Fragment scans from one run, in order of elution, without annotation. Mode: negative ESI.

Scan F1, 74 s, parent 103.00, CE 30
59.013/999
72.008/91
74.024/177
103.003/76

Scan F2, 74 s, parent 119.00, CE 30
52.992/35
59.013/684
71.013/463
72.008/199
72.992/999
74.024/365
75.008/895
101.024/37
109.964/40
118.999/263

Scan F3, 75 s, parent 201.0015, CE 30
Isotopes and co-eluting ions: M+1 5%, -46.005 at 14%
71.013/34
88.988/137
89.024/29
110.970/235
115.004/221
133.014/999
134.018/32

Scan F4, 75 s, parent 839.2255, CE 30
133.014/144
136.986/89
154.996/999
497.115/63

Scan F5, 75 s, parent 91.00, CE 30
52.145/888
54.342/999
73.527/826

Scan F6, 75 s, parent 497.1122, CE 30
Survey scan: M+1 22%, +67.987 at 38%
112.986/23
115.004/23
133.014/135
136.986/264
154.996/999
156.000/22
322.043/21

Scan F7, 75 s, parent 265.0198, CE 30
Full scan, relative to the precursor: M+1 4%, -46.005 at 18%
59.013/36
71.013/49
87.008/20
88.988/370
115.004/317
175.025/999

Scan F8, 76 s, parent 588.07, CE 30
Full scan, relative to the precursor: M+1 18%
78.958/896
96.969/308
112.986/50
134.047/90
150.981/26
158.925/136
176.936/36
211.001/83
241.013/519
272.957/136
320.979/139
328.045/72
346.057/999
347.059/70
408.013/232
426.021/70
588.074/30

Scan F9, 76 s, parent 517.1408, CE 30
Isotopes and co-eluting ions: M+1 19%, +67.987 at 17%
59.013/25
71.013/56
87.008/33
115.004/267
146.961/20
174.956/44
175.025/999
176.029/36

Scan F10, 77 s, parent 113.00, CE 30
68.995/999
85.029/22
112.999/79

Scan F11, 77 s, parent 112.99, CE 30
68.995/999
85.029/35

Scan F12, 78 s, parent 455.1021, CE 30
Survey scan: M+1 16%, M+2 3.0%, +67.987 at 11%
89.024/22
112.986/999
179.057/30
341.109/96

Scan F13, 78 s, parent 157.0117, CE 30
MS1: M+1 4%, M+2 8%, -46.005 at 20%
60.992/22
84.990/72
88.988/246
89.024/999
90.027/31

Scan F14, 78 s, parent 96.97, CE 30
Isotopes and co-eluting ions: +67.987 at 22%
78.958/999
79.957/39
96.969/179

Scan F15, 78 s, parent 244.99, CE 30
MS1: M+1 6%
71.013/24
115.004/179
133.014/999
134.018/21
136.986/171
154.996/409
176.028/32

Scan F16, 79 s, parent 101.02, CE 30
55.018/94
57.034/403
59.013/297
71.013/96
72.992/343
73.029/700
74.024/85
101.024/999

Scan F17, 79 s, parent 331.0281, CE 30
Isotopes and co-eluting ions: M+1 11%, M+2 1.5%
59.013/23
71.013/65
87.008/33
115.004/284
133.014/129
136.985/20
154.996/41
175.025/999
176.029/28

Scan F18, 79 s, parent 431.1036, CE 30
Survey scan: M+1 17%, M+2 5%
60.992/73
88.988/999
89.024/329
341.110/23

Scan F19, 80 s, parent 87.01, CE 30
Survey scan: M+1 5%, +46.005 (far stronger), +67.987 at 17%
59.013/26
72.993/24
76.926/14
87.008/999

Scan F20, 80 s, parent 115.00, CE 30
59.013/100
68.995/21
71.013/999
72.017/23
87.008/703
115.004/126

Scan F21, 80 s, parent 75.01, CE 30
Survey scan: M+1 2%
72.992/48
75.008/999

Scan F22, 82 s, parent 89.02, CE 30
59.013/29
60.992/999
89.024/709

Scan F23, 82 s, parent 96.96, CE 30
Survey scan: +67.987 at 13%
78.958/828
79.957/35
96.960/999

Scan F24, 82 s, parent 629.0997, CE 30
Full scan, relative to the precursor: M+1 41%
78.958/555
96.969/152
133.014/184
134.047/58
136.986/249
154.996/999
158.926/182
176.936/170
272.958/334
282.038/352
300.050/73
323.029/166
328.045/65
346.055/62
362.004/69
408.012/470
426.021/42
529.944/38

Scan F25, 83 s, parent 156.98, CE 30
60.992/74
84.990/263
88.988/685
89.024/999

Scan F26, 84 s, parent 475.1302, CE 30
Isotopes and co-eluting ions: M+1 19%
71.013/37
115.004/159
133.014/999
133.050/41
134.018/25
180.922/21

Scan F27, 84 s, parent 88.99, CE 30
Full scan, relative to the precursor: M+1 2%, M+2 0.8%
59.013/26
60.992/999
88.988/642

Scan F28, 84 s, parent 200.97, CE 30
60.993/21
71.013/30
88.988/314
89.024/20
110.970/577
115.004/211
133.014/999
133.051/42
134.018/32

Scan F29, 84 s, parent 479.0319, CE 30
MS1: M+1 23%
63.013/26
78.958/825
96.969/588
111.020/50
112.985/32
115.004/171
133.014/882
134.017/27
138.980/60
148.138/26
150.980/63
192.991/29
203.882/32
211.001/196
234.119/25
280.023/58
302.005/299
323.028/999
324.030/31
345.011/41
346.057/427
401.309/28
447.262/28

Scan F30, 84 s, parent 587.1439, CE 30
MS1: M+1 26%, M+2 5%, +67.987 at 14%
78.958/252
89.024/20
96.969/78
112.986/999
134.047/36
158.926/36
161.046/52
241.012/142
272.958/21
312.951/43
320.979/47
323.029/48
323.100/53
346.055/329
408.012/73
424.979/34
426.024/32
473.151/95

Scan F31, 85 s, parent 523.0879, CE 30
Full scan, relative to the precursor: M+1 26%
78.958/238
96.969/94
112.986/999
134.046/26
162.049/24
175.023/28
296.938/44
312.189/25
341.109/60
346.058/154
347.059/36
501.406/27

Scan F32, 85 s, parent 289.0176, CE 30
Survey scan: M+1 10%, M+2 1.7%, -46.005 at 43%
71.013/34
115.004/195
133.014/999
134.017/21
175.025/198

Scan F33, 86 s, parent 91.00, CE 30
51.033/854
60.992/999
72.992/928

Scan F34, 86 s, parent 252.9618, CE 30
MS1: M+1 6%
96.960/59
115.004/187
133.014/999

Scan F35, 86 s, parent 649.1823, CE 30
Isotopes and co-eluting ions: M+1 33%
78.959/42
115.004/249
146.961/58
174.955/150
175.025/999
176.028/40
176.930/31
207.032/33
222.984/33
289.028/54
343.033/32
440.935/36
547.608/32
619.901/33

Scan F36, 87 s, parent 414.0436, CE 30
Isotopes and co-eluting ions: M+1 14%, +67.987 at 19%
78.958/999
96.969/371
134.047/234
138.980/27
150.981/30
190.972/24
192.991/60
211.002/158
238.961/54
264.964/22
278.001/26
302.003/121
323.028/141
324.034/24
332.966/32
345.013/35
346.055/841
346.096/29
347.057/27
368.039/22

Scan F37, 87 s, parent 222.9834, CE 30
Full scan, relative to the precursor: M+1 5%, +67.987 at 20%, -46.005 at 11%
72.992/239
112.986/38
129.019/44
136.986/509
150.963/30
154.996/999
176.979/34
180.900/30
180.973/95
194.925/53
222.984/52

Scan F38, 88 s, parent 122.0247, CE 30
94.029/381
95.013/890
122.025/999

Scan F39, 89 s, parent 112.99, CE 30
68.995/999
84.990/30
85.029/28

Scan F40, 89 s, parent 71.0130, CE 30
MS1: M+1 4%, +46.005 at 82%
65.093/63
71.013/999

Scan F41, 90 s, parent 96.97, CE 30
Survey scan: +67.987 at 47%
78.958/999
79.957/26
96.969/179

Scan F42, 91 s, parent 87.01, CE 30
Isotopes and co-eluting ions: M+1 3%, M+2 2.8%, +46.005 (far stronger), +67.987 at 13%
59.013/35
70.944/15
72.992/30
73.925/15
87.008/999

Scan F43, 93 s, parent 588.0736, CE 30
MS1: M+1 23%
68.995/42
75.984/30
78.958/999
91.090/33
96.969/297
112.986/825
113.989/35
134.047/137
158.926/83
166.089/30
176.936/38
187.031/33
194.934/36
211.002/72
241.012/444
259.022/37
272.958/171
312.951/41
320.979/123
328.047/62
346.056/967
408.014/265
426.022/128
473.149/52
567.100/38

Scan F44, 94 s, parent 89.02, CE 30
60.992/999
89.024/230

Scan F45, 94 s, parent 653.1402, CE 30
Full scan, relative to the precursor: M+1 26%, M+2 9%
60.943/21
78.959/633
92.109/33
96.969/246
133.014/43
143.047/49
174.956/23
211.003/41
272.089/29
306.078/27
328.059/102
346.056/999
347.059/47
366.095/23
398.819/24

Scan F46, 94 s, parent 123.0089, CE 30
79.030/68
95.013/773
123.009/999

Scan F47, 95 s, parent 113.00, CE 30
68.995/999
84.990/32
112.999/62

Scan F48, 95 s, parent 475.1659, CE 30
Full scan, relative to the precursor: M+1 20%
75.008/39
78.958/21
133.014/164
133.050/999
180.922/56
294.953/49

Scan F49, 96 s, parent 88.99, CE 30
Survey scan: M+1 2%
60.992/999
88.988/621

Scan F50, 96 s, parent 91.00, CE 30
60.992/999
65.014/759
67.384/503
67.404/464
87.209/691

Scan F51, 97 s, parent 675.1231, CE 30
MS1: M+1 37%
78.958/110
96.969/67
122.868/31
143.047/51
207.037/31
238.081/39
250.080/40
272.091/39
294.071/149
323.032/34
328.059/999
328.094/53
329.060/46
346.053/215
650.563/36

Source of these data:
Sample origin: Zea mays
Acquired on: Thermo Q Exactive Orbitrap
This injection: time: 16 days after pollination; treatment: control temperature (normal day / normal night); method: negative mode; material: Maize kernel; chromatography: Reversed phase; ACE Excel 2 C18-PFP (100 x 2.1mm, 2um)
Project: 2014 Biotron Experiment Metabolites
Accession: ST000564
